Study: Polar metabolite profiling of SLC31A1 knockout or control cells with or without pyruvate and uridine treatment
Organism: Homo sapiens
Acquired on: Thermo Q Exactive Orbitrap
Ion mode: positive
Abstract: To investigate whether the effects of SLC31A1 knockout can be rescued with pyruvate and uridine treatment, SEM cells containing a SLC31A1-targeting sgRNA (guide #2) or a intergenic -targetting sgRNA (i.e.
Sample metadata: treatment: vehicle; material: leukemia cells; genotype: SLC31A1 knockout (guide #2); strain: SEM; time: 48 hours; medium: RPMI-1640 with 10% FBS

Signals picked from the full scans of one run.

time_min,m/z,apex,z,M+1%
8.76,322.075,5.2e5,1,13
8.76,280.102,5.2e5,1,14
8.76,275.076,4.3e5,-,-
8.78,126.022,2.0e7,1,2
8.78,251.036,1.1e6,-,-
8.78,167.048,9.0e5,-,-
8.81,378.082,1.9e6,1,20
8.81,362.059,6.0e5,1,18
8.81,204.044,4.7e5,-,-
8.81,377.086,4.7e5,-,-
8.83,136.061,4.8e6,-,-
8.83,110.027,1.7e6,-,-
8.83,174.040,1.1e6,-,-
8.83,278.086,8.1e5,1,13
8.83,129.018,6.1e5,-,-
8.86,368.080,5.1e5,-,-
8.88,348.069,1.1e8,1,11
8.88,170.058,2.1e7,1,4
8.88,136.061,7.1e6,1,6
8.88,361.056,4.4e6,-,-
8.88,177.039,4.2e6,1,6
8.88,266.087,3.9e6,1,9
8.88,232.081,1.2e6,1,8
8.88,97.028,1.0e6,-,-
8.88,426.046,1.0e6,1,13
8.88,335.081,9.7e5,-,-
8.88,236.076,6.5e5,-,-
8.88,532.088,6.3e5,-,-
8.91,146.092,5.3e5,-,-
8.93,233.076,2.9e6,1,10
8.93,194.066,1.0e6,-,-
8.93,141.018,6.3e5,-,-
8.93,382.041,4.7e5,-,-
8.93,209.077,4.2e5,-,-
8.96,383.037,1.8e6,1,16
8.98,130.050,1.3e8,1,5
8.98,84.044,4.8e6,1,5
8.98,360.060,1.0e6,-,-
8.98,375.039,4.4e5,1,24
9.01,147.076,9.1e7,1,0
9.01,171.076,6.8e6,1,7
9.01,148.080,5.5e6,1,2
9.01,101.071,1.4e6,-,-
9.01,433.093,7.7e5,-,-
9.01,363.091,4.4e5,-,-
9.03,664.113,4.7e6,1,23
9.05,342.101,9.9e5,1,11
9.08,393.101,4.6e6,1,18
9.08,134.064,2.4e6,1,12
9.08,525.156,5.0e5,1,17
9.08,88.039,4.6e5,-,-
9.08,134.058,4.2e5,-,-
9.10,133.061,4.6e7,1,0
9.10,347.071,3.3e6,-,-
9.10,263.087,3.2e6,1,11
9.10,87.055,2.7e6,1,3
9.10,116.034,1.4e6,-,-
9.10,493.110,8.5e5,1,19
9.10,415.083,6.8e5,-,-
9.10,265.103,5.3e5,-,-
9.13,249.108,3.6e6,1,11
9.13,191.066,2.3e6,1,7
9.13,257.077,2.1e6,1,11
9.13,239.066,6.8e5,1,9
9.15,90.055,2.6e6,1,3
9.15,329.060,9.3e5,1,16
9.15,276.071,8.5e5,1,13
9.15,190.071,5.2e5,-,-
9.15,301.052,4.3e5,-,-
9.15,188.055,4.2e5,-,-
9.18,268.102,7.5e5,-,-
9.20,294.081,4.1e6,1,11
9.20,224.076,1.1e6,1,9
9.20,210.061,8.8e5,1,8
9.20,144.065,4.9e5,-,-
9.25,104.070,3.8e6,1,5
9.25,180.087,7.9e5,-,-
9.25,86.060,6.4e5,-,-
9.28,87.044,6.8e5,-,-
9.30,84.044,6.0e6,-,-
9.30,162.076,2.4e6,1,7
9.33,148.060,1.3e8,1,6
9.33,154.074,3.8e6,-,-
9.33,118.086,8.5e5,-,-
9.33,252.107,8.2e5,1,11
9.33,558.163,6.4e5,1,23
9.33,508.109,5.0e5,-,-
9.35,74.096,1.4e6,-,-
9.35,106.050,1.3e6,-,-
9.35,76.039,5.7e5,-,-
9.35,540.156,5.6e5,1,29
9.35,355.067,4.8e5,-,-
9.35,110.057,4.5e5,-,-
9.38,102.055,6.4e6,1,4
9.38,171.076,5.4e6,1,9
9.38,131.053,4.2e6,1,11
9.38,148.055,1.0e6,-,-
9.38,148.054,9.7e5,-,-
9.38,136.064,9.4e5,-,-
9.38,149.057,6.2e5,-,-
9.38,148.012,4.2e5,-,-
9.40,148.067,8.7e5,-,-
9.40,131.034,7.1e5,-,-
9.42,131.053,3.9e6,1,12
9.42,584.143,2.1e6,1,33
9.42,216.063,1.4e6,1,7
9.42,171.149,8.6e5,-,-
9.42,459.071,8.2e5,1,24
9.42,148.065,5.1e5,-,-
9.45,419.080,2.0e6,1,20
9.45,437.091,8.4e5,1,18
9.47,125.000,1.5e6,-,-
9.50,454.118,1.0e6,-,-
9.50,184.138,9.8e5,-,-
9.50,156.042,7.7e5,-,-
9.50,184.060,6.0e5,-,-
9.52,367.137,1.6e7,1,11
9.52,339.106,1.2e6,1,11
9.52,131.118,1.1e6,1,10
9.55,184.073,5.0e8,1,6
9.55,262.050,6.0e6,-,-
9.55,125.000,3.2e6,-,-
9.55,399.142,2.8e6,-,-
9.55,206.055,1.8e6,-,-
9.55,185.070,1.6e6,-,-
9.55,98.984,9.1e5,-,-
9.55,86.096,6.2e5,-,-
9.55,398.080,5.8e5,-,-
9.57,688.128,3.2e6,1,31
9.57,176.103,1.0e6,-,-
9.57,139.055,6.9e5,-,-
9.57,691.132,5.5e5,-,-
9.57,134.045,5.0e5,-,-
9.60,159.076,8.3e5,-,-
9.62,505.069,3.2e7,1,20
9.62,508.072,3.8e6,1,20
9.62,400.146,4.2e5,-,-
9.65,477.079,2.3e6,1,21
9.65,184.141,9.2e5,-,-
9.65,104.107,7.7e5,-,-
9.65,527.051,5.6e5,1,21
9.70,98.984,1.1e6,-,-
9.70,321.091,9.8e5,1,14
9.72,173.021,2.6e6,1,3
9.75,125.000,1.6e6,-,-
9.75,74.096,1.4e6,-,-
9.77,250.092,3.7e6,1,9
9.77,136.061,7.2e5,-,-
9.80,139.123,8.2e5,-,-
9.80,294.081,6.4e5,1,12
9.80,320.060,6.3e5,1,13
9.82,84.044,1.5e6,-,-
9.82,611.097,5.3e5,1,20
9.84,258.110,7.0e5,-,-
9.84,491.032,4.8e5,1,32
9.87,428.035,2.7e7,1,12
9.87,230.066,9.8e6,1,10
9.87,278.086,8.5e5,1,12
9.87,325.042,8.4e5,1,12
9.87,450.017,8.0e5,-,-
9.87,348.068,5.6e5,1,18
9.87,642.029,5.0e5,1,38
9.87,212.055,4.6e5,1,15
9.89,166.071,5.7e7,1,6
9.89,136.061,1.9e6,1,5
9.89,210.061,1.6e6,-,-
9.89,74.096,1.6e6,-,-
9.89,192.050,1.1e6,-,-
9.89,296.063,1.1e6,1,10
9.89,120.065,1.1e6,-,-
9.89,320.107,1.1e6,1,12
9.89,855.057,9.1e5,1,33
9.89,245.113,5.9e5,1,12
9.92,204.086,6.8e5,1,10
9.94,608.087,2.0e6,1,21
9.97,260.076,4.9e5,-,-
9.99,293.097,4.7e6,1,11
9.99,233.065,5.3e5,1,12
10.02,360.112,1.3e6,1,12
10.02,324.091,4.7e5,1,15
10.07,275.087,9.5e5,1,11
10.07,365.067,9.0e5,1,12
10.09,291.082,5.8e5,1,13
10.09,231.097,5.8e5,1,11
10.09,231.011,4.4e5,-,-
10.37,324.058,6.1e5,1,8
10.40,263.123,5.3e5,1,11
10.40,335.073,4.6e5,1,11
10.42,347.071,7.4e5,-,-
10.52,347.057,4.6e5,-,-
10.55,342.102,1.2e6,1,11
10.57,340.086,1.1e6,1,11
10.60,393.101,1.2e6,1,14
10.60,249.060,5.9e5,1,11
10.65,226.056,1.2e6,1,5
10.65,231.011,8.7e5,1,7
10.65,442.062,5.3e5,1,17
10.65,275.040,4.5e5,1,13
10.73,210.061,3.2e6,1,6
10.73,365.081,2.6e6,1,14
10.73,335.058,4.5e5,1,11
10.73,330.102,4.5e5,1,12
10.75,584.087,8.7e5,1,19
10.80,382.077,1.1e6,1,13
10.83,405.008,3.0e6,1,11
10.83,426.989,4.5e5,1,10
10.85,422.035,2.9e6,1,11
10.90,291.129,8.7e5,1,10
10.93,177.051,2.9e6,1,6
10.93,134.045,2.0e6,1,5
10.93,364.064,1.9e6,-,-
10.95,199.033,5.8e5,1,7
11.00,470.112,6.6e5,1,17
11.03,362.118,8.7e5,1,14
11.08,360.113,1.7e6,1,11
11.08,305.097,1.5e6,1,12
11.08,365.067,9.6e5,-,-
11.08,307.065,8.5e5,1,10
11.13,277.102,5.1e5,1,12
11.21,404.024,1.9e6,1,10
11.36,364.097,7.1e5,1,14
11.44,164.067,1.0e6,1,4
11.44,123.040,6.2e5,1,14
11.44,195.025,5.3e5,-,-
11.46,366.065,1.0e6,1,13
11.46,307.076,6.4e5,1,11
11.52,428.082,6.1e5,1,13
11.57,322.076,8.9e5,1,13
11.57,180.087,5.0e5,-,-
11.69,201.039,7.7e5,1,11
11.80,444.030,3.4e6,1,11
11.85,307.076,4.7e5,1,13
11.97,361.039,9.8e5,1,13
11.97,378.065,6.2e5,1,14
11.97,383.021,4.6e5,1,14
12.10,400.087,1.4e6,1,11
12.15,480.097,5.8e5,1,17
12.18,306.092,1.5e6,1,11
12.20,402.086,6.8e5,1,13
12.51,133.097,4.9e5,-,-
12.72,366.065,9.6e5,1,13
12.72,371.021,4.3e5,1,16
13.33,304.065,4.5e5,1,11
13.36,322.076,5.2e6,1,12
13.36,344.057,3.4e6,1,11
13.36,367.133,8.5e5,1,16
13.36,360.032,4.7e5,-,-
13.41,155.127,6.2e5,-,-
13.54,155.127,1.8e6,-,-
13.54,137.103,8.3e5,-,-
13.62,137.103,9.9e5,-,-
13.62,139.123,5.7e5,-,-
13.62,130.086,5.5e5,1,7
13.98,139.123,5.8e5,-,-
14.11,175.119,3.8e7,1,7
14.11,185.127,1.3e7,-,-
14.11,184.124,6.0e5,-,-
14.11,176.116,5.6e5,1,6
14.24,185.092,4.4e5,-,-
14.29,139.123,5.6e5,-,-
14.81,171.149,7.0e5,-,-
15.04,139.123,5.5e5,-,-
15.50,171.149,6.9e5,-,-
15.61,128.953,6.4e5,-,-
15.71,139.123,4.9e5,-,-
15.94,171.149,6.6e5,-,-
16.05,74.096,1.1e6,-,-
16.05,139.123,4.6e5,-,-
16.12,171.149,6.8e5,-,-
16.36,164.067,4.9e5,-,-
16.51,171.149,6.5e5,-,-
16.67,146.165,5.5e5,-,-
16.75,74.096,1.1e6,-,-
17.00,165.087,1.1e6,-,-
17.00,171.149,6.8e5,-,-
17.13,165.087,1.6e6,-,-
17.26,165.087,1.9e6,1,6
17.72,130.958,1.8e6,-,-
17.72,128.948,1.7e6,-,-
17.72,128.947,1.0e6,-,-
17.72,128.945,5.9e5,-,-
17.75,274.935,1.5e6,-,-
17.75,234.908,6.2e5,-,-
17.75,209.972,5.2e5,-,-
17.75,717.827,4.8e5,-,-
17.75,655.829,4.5e5,-,-
17.75,292.876,4.4e5,-,-
17.77,632.843,5.0e6,-,-
17.77,800.806,3.2e6,1,12
17.77,694.841,2.2e6,1,12
17.77,128.991,1.0e6,-,-
17.77,667.789,4.3e5,-,-
17.79,296.917,9.9e6,-,-
17.79,486.863,7.1e6,-,-
17.79,464.881,6.6e6,1,8
17.79,548.866,4.9e6,-,-
17.79,128.948,2.4e6,-,-
17.79,74.096,1.4e6,-,-
17.79,146.165,1.4e6,-,-
17.79,727.816,1.1e6,-,-
17.79,105.042,6.4e5,-,-
17.79,274.922,6.1e5,-,-
17.79,234.927,5.6e5,-,-
17.79,448.849,5.6e5,-,-
17.79,739.810,4.9e5,1,39
17.79,729.788,4.8e5,-,-
17.79,687.795,4.6e5,-,-
17.82,782.768,2.3e6,-,-
17.82,764.730,1.5e6,-,-
17.82,778.822,1.3e6,1,23
17.82,826.735,9.6e5,-,-
17.82,895.779,8.8e5,1,27
17.82,487.841,6.2e5,-,-
17.82,823.791,5.8e5,-,-
17.82,581.835,5.7e5,-,-
17.82,926.781,5.3e5,-,-
17.82,959.750,5.3e5,-,-
17.82,442.899,5.1e5,-,-
17.82,571.848,5.0e5,-,-
17.84,128.953,3.4e8,1,1
17.84,234.917,1.1e8,-,-
17.84,552.811,1.0e7,1,6
17.84,508.845,6.1e6,1,8
17.84,698.786,3.5e6,1,10
17.84,720.769,2.1e6,1,9
17.84,804.753,1.8e6,-,-
17.84,354.894,1.3e6,-,-
17.84,742.752,9.9e5,-,-
17.84,937.773,8.6e5,-,-
17.84,643.834,7.7e5,-,-
17.84,274.894,7.6e5,-,-
17.84,875.768,7.3e5,-,-
17.84,634.815,6.0e5,-,-
17.84,718.796,5.8e5,-,-
17.84,802.777,5.4e5,-,-
17.84,656.798,4.9e5,-,-
17.84,250.949,4.4e5,-,-
17.84,340.859,4.3e5,-,-
17.87,380.873,3.7e7,1,4
17.87,446.845,2.4e7,1,5
17.87,592.827,5.1e6,1,8
17.87,530.828,4.8e6,1,7
17.87,676.804,4.6e6,1,10
17.87,614.805,4.4e6,1,8
17.87,314.902,3.9e6,-,-
17.87,636.788,3.9e6,-,-
17.87,658.771,3.6e6,1,8
17.87,592.801,3.4e6,1,8
17.87,906.770,3.1e6,1,13
17.87,420.865,2.0e6,-,-
17.87,358.891,1.8e6,-,-
17.87,990.753,1.7e6,1,18
17.87,928.754,1.7e6,1,13
17.87,844.766,1.1e6,-,-
17.87,853.785,1.1e6,-,-
17.87,791.787,8.9e5,-,-
17.87,749.794,7.5e5,-,-
17.87,758.812,7.5e5,1,21
17.87,316.919,6.8e5,-,-
17.87,169.949,6.0e5,-,-
17.87,82.026,5.7e5,-,-
17.87,946.785,5.5e5,-,-
17.87,612.832,5.3e5,-,-
17.87,488.841,4.7e5,-,-
17.87,549.869,4.3e5,-,-
17.89,274.910,9.8e7,1,2
17.89,340.880,5.6e7,1,3
17.89,318.899,1.7e7,-,-
17.89,486.838,1.2e7,-,-
17.89,402.880,1.1e7,1,6
17.89,424.863,1.1e7,1,5
17.89,570.844,6.5e6,-,-
17.89,654.826,5.7e6,-,-
17.89,526.883,5.5e6,1,8
17.89,380.898,5.2e6,1,6
17.89,716.824,4.6e6,-,-
17.89,252.928,4.4e6,-,-
17.89,738.807,3.3e6,-,-
17.89,884.787,2.9e6,1,14
17.89,822.789,2.8e6,-,-
17.89,610.860,2.1e6,-,-
17.89,760.785,1.8e6,-,-
17.89,769.804,1.6e6,-,-
17.89,358.917,1.3e6,-,-
17.89,780.795,1.3e6,-,-
17.89,685.823,1.2e6,-,-
17.89,864.776,1.1e6,-,-
17.89,696.814,1.1e6,1,14
17.89,698.759,1.0e6,-,-
17.89,707.805,9.4e5,-,-
17.89,842.794,9.0e5,-,-
17.89,665.818,7.9e5,-,-
17.89,169.980,7.8e5,-,-
17.89,623.824,6.6e5,-,-
17.89,605.790,6.5e5,-,-
17.89,106.971,5.0e5,-,-
17.89,466.840,4.2e5,-,-
17.92,208.938,8.2e6,1,1
17.92,968.769,2.1e6,1,17
17.92,811.797,1.0e6,-,-
